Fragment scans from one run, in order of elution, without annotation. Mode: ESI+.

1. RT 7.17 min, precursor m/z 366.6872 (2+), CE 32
51.0822,80;
70.0650,163;
77.1497,95;
84.0439,250;
86.0966,271;
100.5154,86;
102.0555,118;
112.0867,155;
115.0862,150;
118.0635,92;
130.0654,416;
135.0752,92;
140.8079,101;
146.0600,121;
159.0910,701;
188.0704,999;
205.0960,343;
302.7934,127;
334.6790,322;
397.1815,521;
482.2714,269;
510.2667,306

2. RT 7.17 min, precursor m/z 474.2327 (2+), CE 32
70.0650,396;
74.0602,418;
84.0441,546;
84.0808,336;
86.0959,426;
87.0554,750;
88.0394,593;
102.0553,256;
110.0711,495;
112.0868,389;
115.0885,259;
127.3923,270;
129.0667,423;
129.1000,259;
143.0810,596;
159.0923,483;
171.0765,384;
188.0701,926;
188.1034,943;
205.0990,671;
213.0849,278;
216.0971,831;
225.1733,278;
241.0831,328;
288.2058,310;
302.8039,303;
417.2125,317;
442.7172,338;
465.2253,999;
465.7195,780;
468.5668,472;
470.0027,256;
603.3253,731;
714.3580,327;
732.3666,797;
733.3792,305

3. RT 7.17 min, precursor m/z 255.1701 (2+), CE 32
69.0700,109;
71.6295,96;
72.0807,95;
79.7187,87;
81.0700,807;
84.9597,184;
95.0859,87;
99.0809,489;
100.9500,96;
114.1028,753;
117.0909,120;
157.0187,139;
166.1293,87;
168.1251,84;
188.1227,139;
196.9186,104;
197.1296,105;
215.1646,292;
215.6670,136;
223.0609,190;
223.1609,111;
224.1724,198;
225.0424,274;
227.0176,123;
227.0616,200;
237.0799,100;
237.1592,999;
237.6614,294;
240.9353,321;
241.0374,412;
245.0703,201;
246.1657,382;
246.6735,189;
290.2129,489;
349.2583,302;
410.4603,84

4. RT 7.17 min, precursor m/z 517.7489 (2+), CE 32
72.0808,822;
84.0446,565;
84.0807,427;
86.0964,919;
101.0704,269;
110.0713,902;
112.0863,106;
115.0503,108;
116.0710,135;
120.0808,999;
129.1019,500;
136.0760,897;
147.0763,100;
156.0768,120;
157.0600,119;
159.0920,101;
188.0694,120;
189.0868,121;
201.1230,103;
202.0815,204;
205.0961,133;
226.1190,155;
244.0936,142;
500.2394,101;
503.2525,214;
508.7471,141;
514.6021,112;
514.9288,129;
526.2360,121;
584.9057,125;
585.2980,129;
603.3248,110;
666.3172,279;
674.2977,120;
765.3973,120;
833.4061,138

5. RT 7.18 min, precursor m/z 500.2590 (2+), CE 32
70.0655,117;
72.0809,952;
84.0443,61;
86.0967,74;
88.0393,168;
102.0549,78;
110.0715,84;
112.0867,72;
113.0712,318;
114.0555,136;
115.0868,65;
141.0667,97;
152.0709,102;
183.1130,109;
195.1130,151;
201.1238,318;
212.1397,999;
213.1221,97;
229.1183,140;
239.1503,83;
240.1342,518;
241.1321,120;
251.1391,124;
279.1350,79;
416.1795,100;
433.2010,83;
470.2254,104;
532.2730,303;
533.2785,60;
591.3308,160;
643.3192,80;
661.3156,423;
662.3134,84;
760.3831,761;
761.3907,195;
869.4380,102

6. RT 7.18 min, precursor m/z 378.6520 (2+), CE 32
72.0814,64;
84.0442,184;
86.0964,618;
101.0710,196;
115.0496,68;
132.1021,64;
169.5300,56;
214.0531,79;
219.0472,44;
233.5566,57;
234.0555,48;
242.5646,460;
243.0164,44;
243.0669,91;
247.5575,85;
256.0648,77;
256.5627,999;
256.6234,47;
257.0629,157;
290.5934,42;
299.1066,194;
299.6065,60;
302.7758,61;
308.2209,192;
313.1053,182;
313.6089,56;
334.6268,195;
335.1261,63;
338.0542,64;
354.0485,247;
362.2672,91;
366.0503,78;
369.6409,60;
378.6507,279;
512.1208,63;
643.2156,62

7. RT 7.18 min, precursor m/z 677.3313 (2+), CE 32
110.0715,704;
128.1073,44;
129.1023,67;
130.0474,64;
136.0759,69;
147.0765,108;
159.0921,102;
173.1282,78;
183.1140,73;
187.1440,48;
195.0873,55;
200.1025,43;
201.1240,96;
213.0982,352;
228.0975,68;
296.1966,66;
442.2717,43;
639.8195,87;
662.3237,83;
662.8303,44;
668.3353,43;
677.3326,999;
681.6501,83;
681.9723,67;
792.3705,102;
792.7059,114;
793.0415,74;
798.3723,138;
798.7064,171;
799.0460,167;
799.3815,59;
836.4031,41;
1042.4923,56;
1113.5715,57;
1141.5663,114;
1142.5446,55

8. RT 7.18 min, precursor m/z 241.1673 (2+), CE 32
55.0548,111;
56.2814,51;
79.0542,90;
81.0699,999;
82.0738,53;
84.0808,382;
86.0965,78;
99.0805,550;
100.0760,240;
128.0703,77;
174.1206,195;
183.9124,615;
197.1300,133;
200.1523,57;
201.9232,257;
203.9366,65;
209.0809,67;
209.1288,163;
210.9873,64;
211.0276,80;
213.9230,78;
214.1542,234;
223.1618,169;
227.0206,470;
227.9404,249;
229.0024,358;
229.9153,62;
236.1640,286;
243.0195,202;
259.0421,91;
304.2338,70;
321.2532,368;
347.2346,82;
365.2419,511;
366.2489,107

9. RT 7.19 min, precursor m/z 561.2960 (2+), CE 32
84.0445,763;
84.0812,593;
86.0965,983;
101.0707,281;
102.0552,330;
110.0715,842;
120.0812,113;
129.1025,999;
130.0497,359;
130.0854,148;
136.0750,554;
147.0768,250;
147.1131,165;
181.0616,209;
185.1665,124;
187.1089,117;
226.0793,144;
226.1205,180;
227.0672,209;
243.1351,164;
261.1540,300;
355.1362,211;
356.1103,201;
424.2177,417;
468.2121,177;
469.1908,257;
523.2922,346;
543.2733,115;
552.2896,898;
552.7875,539;
554.6358,370;
554.9660,419;
555.2905,127;
561.3034,652;
582.2797,137;
636.3721,319

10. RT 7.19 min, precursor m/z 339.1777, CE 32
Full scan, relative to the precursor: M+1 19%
86.0953,47;
220.8853,27;
247.1144,32;
303.1526,35;
310.9325,35;
321.1692,270;
339.1793,999

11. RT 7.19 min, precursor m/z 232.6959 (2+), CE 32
55.0547,149;
81.0699,635;
84.0805,489;
84.9602,216;
85.0288,554;
86.0967,202;
99.0805,283;
120.0816,106;
143.0709,310;
155.0380,268;
165.1157,251;
171.0063,146;
173.0498,666;
173.0806,149;
174.1213,404;
183.9120,572;
187.0015,157;
187.1645,243;
189.0173,188;
199.9430,169;
200.1540,218;
201.0466,999;
201.9226,125;
202.9831,99;
205.0124,314;
214.1506,213;
215.1775,388;
217.9533,244;
219.0252,554;
220.9953,152;
224.1829,812;
224.6855,264;
236.1656,197;
321.2552,173;
365.2425,273;
407.3273,164

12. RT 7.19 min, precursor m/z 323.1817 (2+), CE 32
69.0453,22;
84.0444,130;
86.0965,999;
87.1003,32;
99.0557,44;
101.0711,278;
117.0665,69;
127.0513,54;
128.0824,23;
129.0665,63;
132.1020,386;
144.0777,28;
145.0611,78;
146.0933,32;
190.8731,26;
197.1314,27;
198.0875,44;
208.8839,68;
216.0995,39;
218.8665,72;
235.1238,33;
239.1131,38;
240.0968,89;
245.1851,22;
255.1096,53;
257.1251,60;
258.8632,25;
273.1201,58;
290.1458,51;
308.9331,50;
366.1423,22;
383.1744,27;
401.1765,76;
479.2363,23;
497.2372,21;
514.2621,30

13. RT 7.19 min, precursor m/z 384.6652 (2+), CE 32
113.9519,538;
340.2596,489;
368.4122,813;
384.6655,999;
464.2091,485

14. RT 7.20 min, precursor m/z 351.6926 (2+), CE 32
59.4754,46;
78.9716,51;
83.7791,48;
84.0448,188;
86.0965,999;
101.0708,65;
115.0514,63;
129.1014,48;
132.1019,423;
184.0722,48;
198.0880,66;
214.1574,49;
216.0989,53;
312.1255,91;
336.9237,53;
347.1686,78;
458.1980,61

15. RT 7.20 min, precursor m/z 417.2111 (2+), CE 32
62.9819,14;
70.0643,8;
74.0599,40;
84.0442,26;
86.0961,16;
101.0718,9;
102.0552,13;
104.2940,12;
106.4293,8;
110.0722,17;
140.0697,22;
168.0637,12;
172.0455,10;
176.0658,85;
186.0499,39;
188.0714,30;
190.0562,56;
203.1045,55;
205.1001,15;
231.0986,21;
236.1369,65;
289.1516,20;
302.1810,29;
399.2052,16;
400.1921,9;
408.2116,11;
417.2088,999;
419.2267,10;
598.9237,10;
603.3232,39

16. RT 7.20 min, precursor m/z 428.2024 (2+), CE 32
72.9382,270;
84.0438,461;
86.0970,330;
97.8867,264;
102.0541,322;
110.0709,999;
136.0766,308;
143.2861,307;
159.2071,271;
210.1935,256;
428.1989,528

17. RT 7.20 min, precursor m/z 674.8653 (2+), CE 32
101.0711,223;
110.0715,422;
120.0815,126;
129.0657,76;
129.1024,999;
130.0499,201;
136.0758,293;
143.1178,71;
145.0607,64;
147.0764,412;
171.1128,227;
184.0709,62;
198.0875,80;
216.0984,77;
228.1343,226;
240.0973,70;
250.1194,114;
275.1722,406;
278.1148,79;
292.1646,173;
312.1285,74;
353.1812,67;
438.2341,188;
552.2787,297;
553.2794,106;
571.2864,103;
665.3592,193;
666.3571,242;
666.8562,69;
667.3452,77;
674.8618,558;
684.3678,97;
778.4514,109;
797.4517,80;
906.4962,76;
1074.5465,67

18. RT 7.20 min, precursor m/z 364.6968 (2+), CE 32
70.0654,158;
84.0807,155;
86.0967,181;
88.0392,223;
110.0713,707;
116.0710,436;
133.0613,310;
136.0759,999;
159.1166,129;
165.0557,132;
167.0935,166;
178.0619,98;
182.0816,224;
195.0885,347;
236.1647,148;
239.1509,141;
244.0936,174;
281.1800,143;
295.1714,199;
299.2026,149;
321.2547,149;
325.6838,119;
337.6784,266;
338.1798,92;
341.6922,92;
346.6872,288;
347.1879,150;
355.6916,172;
376.1666,290;
385.2552,133;
426.2813,266;
427.2857,94;
444.2901,119;
454.2687,172;
484.3226,254;
653.3588,201

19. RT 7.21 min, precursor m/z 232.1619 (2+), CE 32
55.0549,247;
69.0702,159;
72.0814,160;
81.0699,391;
81.1074,156;
84.0809,354;
84.9612,149;
85.0283,999;
86.0958,162;
110.1707,133;
143.0704,617;
148.7840,163;
165.1146,507;
173.0489,196;
173.0822,275;
173.1336,169;
174.1251,448;
183.9126,919;
199.9448,341;
200.1548,416;
201.0460,179;
201.9232,217;
215.1785,306;
217.9564,475;
224.1840,817;
236.7112,149;
269.5399,164;
296.3443,154;
316.2205,147;
385.3428,174;
391.2732,149;
407.3257,178

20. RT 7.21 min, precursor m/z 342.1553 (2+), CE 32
58.6487,124;
86.0969,599;
220.0713,131;
285.6135,437;
286.1143,173;
342.1557,999;
562.7236,133

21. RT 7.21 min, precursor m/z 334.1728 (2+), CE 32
59.0785,476;
86.0967,999;
176.8067,408;
211.7938,409;
280.5550,440

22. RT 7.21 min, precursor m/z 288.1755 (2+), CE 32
60.9353,80;
67.0546,87;
69.6238,76;
84.0808,999;
85.0647,144;
97.2904,64;
99.0437,103;
110.0711,244;
130.0862,74;
186.7941,88;
209.0919,78;
214.6131,76;
258.1462,131;
279.1704,652;
279.6724,191;
288.1775,741;
321.1927,76;
411.2192,97;
428.2568,109

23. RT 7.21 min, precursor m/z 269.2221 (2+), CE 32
81.0701,189;
84.0808,999;
86.0965,360;
95.0855,188;
98.0962,248;
112.1121,565;
119.5996,342;
123.0419,550;
127.1221,218;
128.1130,517;
129.1393,446;
142.1137,144;
156.6125,172;
181.0844,848;
229.2376,311;
231.1355,163;
245.1922,182;
251.1515,175;
251.2102,258;
260.2158,237;
260.7124,259;
263.2029,209;
377.3396,178;
416.5320,174

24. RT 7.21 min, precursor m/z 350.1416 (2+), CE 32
67.2111,360;
70.0660,591;
79.7677,349;
84.0809,433;
86.0966,942;
114.1026,999;
122.5499,410;
156.0760,550;
307.8055,430;
314.3043,448;
332.2236,808

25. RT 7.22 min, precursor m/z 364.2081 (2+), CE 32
70.0649,316;
84.0445,801;
86.0961,534;
88.0392,480;
96.9022,141;
101.0716,153;
110.0712,870;
112.0868,162;
116.0706,999;
133.0607,687;
136.0767,843;
182.0818,238;
195.0885,494;
197.1287,320;
227.0686,186;
239.1493,204;
239.3785,144;
243.6301,175;
244.0953,434;
295.1734,158;
297.8637,176;
302.7931,176;
337.6755,254;
346.6883,434;
348.0902,153;
376.1640,248;
385.2530,267;
426.2704,326;
454.2625,180;
484.3246,703;
595.3569,158;
653.3476,211

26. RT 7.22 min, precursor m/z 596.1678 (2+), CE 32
83.0606,48;
84.0444,439;
84.0806,244;
85.3376,46;
86.0966,529;
87.1933,36;
88.0401,61;
91.6621,49;
101.0712,178;
102.0557,145;
110.0716,999;
111.0755,71;
120.0810,204;
129.0663,48;
129.1022,296;
130.0503,48;
136.0755,352;
137.0791,53;
147.0778,118;
156.0775,67;
176.1187,63;
185.0951,61;
185.1664,125;
201.1222,105;
203.1043,46;
209.0990,42;
223.1104,173;
242.1540,44;
249.0978,46;
462.2915,57;
493.2400,51;
552.3157,75;
570.2797,57;
669.3533,79;
894.9611,53;
980.7290,53

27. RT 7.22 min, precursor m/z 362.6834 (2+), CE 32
131.7840,775;
152.6413,837;
168.0565,999;
676.2930,815

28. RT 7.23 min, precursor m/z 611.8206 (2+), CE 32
86.0965,821;
101.0710,207;
110.0715,999;
119.0817,346;
120.0806,242;
129.1025,376;
136.0757,279;
147.1132,82;
166.0610,144;
195.0766,135;
201.1237,128;
209.0983,88;
223.1549,112;
230.1137,294;
234.1258,136;
245.0765,206;
251.1519,212;
261.1560,157;
345.1446,93;
358.1597,145;
384.1510,225;
385.1504,222;
424.2154,222;
425.2194,79;
452.2305,126;
488.7411,107;
489.2428,166;
497.2346,109;
498.2363,317;
523.2816,139;
581.3040,99;
593.3438,79;
594.3135,82;
603.3052,92;
993.5361,241;
994.5231,114

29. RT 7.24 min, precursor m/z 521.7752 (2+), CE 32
84.0443,490;
84.0809,346;
86.0965,446;
102.0551,999;
110.0718,207;
129.1025,802;
130.0504,172;
130.0858,176;
136.0759,164;
140.0709,296;
147.1129,369;
167.0827,164;
185.0922,222;
185.1642,140;
195.0767,246;
209.0925,176;
213.0873,290;
226.1203,283;
241.0816,451;
243.1391,186;
244.1297,275;
259.0925,458;
261.1555,962;
324.1196,233;
342.1294,320;
360.2244,892;
361.2210,112;
453.1497,100;
459.2930,640;
460.2951,115;
471.1709,662;
472.1741,99;
572.3767,348;
584.2602,295;
683.3326,110;
701.4243,149

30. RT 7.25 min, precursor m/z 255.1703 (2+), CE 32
70.0653,74;
72.0810,133;
81.0700,999;
99.0805,644;
114.1028,963;
146.9208,88;
174.1264,86;
196.9226,116;
197.1298,118;
223.0642,183;
225.0449,219;
237.1608,304;
237.6622,92;
238.0990,931;
240.9383,135;
241.0397,254;
246.1648,105;
290.2109,582;
291.2155,108;
302.7976,98;
349.2599,454;
350.2672,109

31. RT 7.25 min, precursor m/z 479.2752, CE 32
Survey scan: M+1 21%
69.0702,35;
81.0700,23;
84.0446,34;
84.0810,20;
101.0710,24;
108.0810,18;
110.0715,20;
120.0809,30;
125.0960,23;
129.0705,18;
130.0500,43;
134.0972,14;
143.0854,35;
149.1204,16;
157.1014,30;
167.0852,18;
183.1160,13;
185.0966,77;
201.1266,16;
203.1062,40;
206.0811,24;
220.0925,20;
234.1490,27;
236.1534,18;
237.1202,33;
297.1846,19;
315.1952,30;
318.2079,36;
332.2233,24;
350.2330,77;
363.2288,49;
433.2693,20;
434.2761,35;
461.2655,28;
462.2503,25;
479.2816,999

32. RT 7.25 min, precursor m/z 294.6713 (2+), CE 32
60.0449,90;
84.0449,91;
86.0965,999;
87.1001,49;
101.0711,241;
105.0662,167;
129.6560,24;
132.1024,347;
181.0612,67;
198.0875,22;
199.0713,45;
208.8839,49;
214.1552,42;
216.0979,330;
233.1248,30;
236.8795,42;
248.9050,48;
250.8959,32;
262.8965,54;
279.9179,35;
302.7993,27;
327.1320,38;
344.1562,259;
457.2458,40

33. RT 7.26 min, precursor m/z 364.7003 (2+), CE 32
70.0651,118;
84.0444,999;
86.0965,692;
88.0396,133;
89.6555,61;
101.0714,271;
108.0795,61;
109.0892,95;
110.0711,101;
112.1116,77;
113.0704,64;
116.0712,210;
122.0968,210;
129.0672,112;
132.1018,304;
133.0621,151;
136.0749,73;
141.0657,92;
169.1343,166;
197.1292,561;
210.0879,116;
216.0989,82;
226.1182,191;
235.1261,151;
243.1334,176;
243.6391,93;
244.0941,85;
254.1503,315;
313.1875,138;
323.1733,140;
336.9336,116;
341.1859,161;
346.2442,93;
358.2175,105;
452.2291,89;
484.3210,137

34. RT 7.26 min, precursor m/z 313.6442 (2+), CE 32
51.9723,27;
86.0965,522;
91.0546,273;
110.0713,30;
142.1243,28;
149.0233,150;
150.0287,29;
162.5517,54;
177.5584,45;
179.4786,27;
265.0258,51;
270.1283,38;
278.0460,59;
281.0538,233;
282.0545,69;
283.0296,85;
296.0532,34;
297.0476,45;
298.6389,267;
299.0621,999;
299.1359,58;
300.0624,269;
305.1328,31;
313.6447,671;
316.1171,38;
352.0936,67;
382.1094,45;
411.1898,31;
483.1830,70;
513.1978,106;
514.2092,32

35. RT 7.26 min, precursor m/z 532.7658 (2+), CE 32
84.0445,81;
84.0808,155;
86.0966,68;
102.0550,123;
110.0718,134;
120.0814,29;
129.1018,167;
130.0866,47;
136.0749,31;
147.1132,63;
151.0847,25;
155.0461,22;
185.0920,32;
195.0789,27;
226.1197,28;
241.0826,58;
254.1097,22;
259.0934,49;
261.1570,34;
283.1406,38;
302.7637,32;
342.1310,36;
364.1093,34;
373.1237,26;
416.2054,58;
471.1727,44;
481.2682,23;
493.1562,45;
523.2527,25;
524.7619,28;
527.5199,33;
532.7659,999;
599.2825,26;
672.0600,23;
705.3271,31;
1043.5518,23

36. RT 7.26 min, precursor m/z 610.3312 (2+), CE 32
86.0966,560;
101.0714,206;
110.0716,505;
120.0815,138;
129.0670,54;
129.1021,215;
136.0757,121;
201.1233,94;
209.0933,77;
226.1192,64;
238.0802,174;
256.0906,110;
268.1407,81;
271.1408,56;
336.1226,54;
338.1438,139;
354.1425,137;
366.1406,128;
367.1279,71;
384.1484,635;
388.1719,70;
405.2004,65;
424.2149,91;
432.7243,83;
451.2253,211;
467.2210,74;
479.2287,72;
488.2419,260;
488.7435,156;
497.2344,711;
498.2386,94;
544.7864,130;
545.2895,79;
593.3551,999;
847.4254,58;
975.4700,83

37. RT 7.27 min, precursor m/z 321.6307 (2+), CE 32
55.7408,155;
66.0610,153;
86.0966,999;
132.1019,429;
140.6817,163;
152.5851,153;
192.1030,160;
270.0157,220;
302.7947,253;
336.5905,175;
370.0814,373;
416.0199,157;
479.0002,186;
512.1967,179

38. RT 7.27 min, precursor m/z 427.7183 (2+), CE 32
70.0652,251;
84.0444,999;
86.0684,234;
100.9473,299;
110.0716,944;
169.7313,249;
302.7939,460;
342.7931,272;
382.1873,768;
382.6889,285;
391.1915,920

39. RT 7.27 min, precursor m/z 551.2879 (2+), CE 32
83.0603,43;
84.0448,314;
84.0806,267;
86.0966,513;
87.0546,44;
101.0710,95;
102.0554,94;
110.0715,999;
111.0750,38;
112.1120,100;
120.0811,294;
129.1022,179;
129.1392,150;
130.0514,81;
134.5262,39;
136.0763,159;
156.0784,48;
201.1235,40;
221.1046,40;
223.1586,44;
235.1212,57;
251.9042,44;
275.8340,45;
367.1158,42;
477.3307,52;
533.4046,113;
653.3260,45;
762.3727,44;
800.4339,55

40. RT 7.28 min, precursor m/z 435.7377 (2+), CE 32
70.0653,178;
72.0809,999;
88.0395,146;
98.0964,61;
112.0870,61;
113.0711,306;
114.0550,165;
115.0868,60;
141.0663,101;
152.0708,144;
175.1200,70;
183.1132,81;
195.1135,151;
201.1243,139;
212.1396,841;
213.1295,67;
229.1187,110;
239.1505,85;
240.1340,367;
251.1394,175;
274.1875,127;
279.1345,103;
287.1351,179;
304.1606,57;
403.2306,388;
405.7036,196;
406.2065,87;
418.2551,68;
427.2306,61;
502.3017,62;
514.2603,64;
532.2745,393;
533.2742,75;
631.3416,662;
632.3431,156;
740.3943,104

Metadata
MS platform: Thermo Q Exactive HF-X Orbitrap
Run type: pooled QC
This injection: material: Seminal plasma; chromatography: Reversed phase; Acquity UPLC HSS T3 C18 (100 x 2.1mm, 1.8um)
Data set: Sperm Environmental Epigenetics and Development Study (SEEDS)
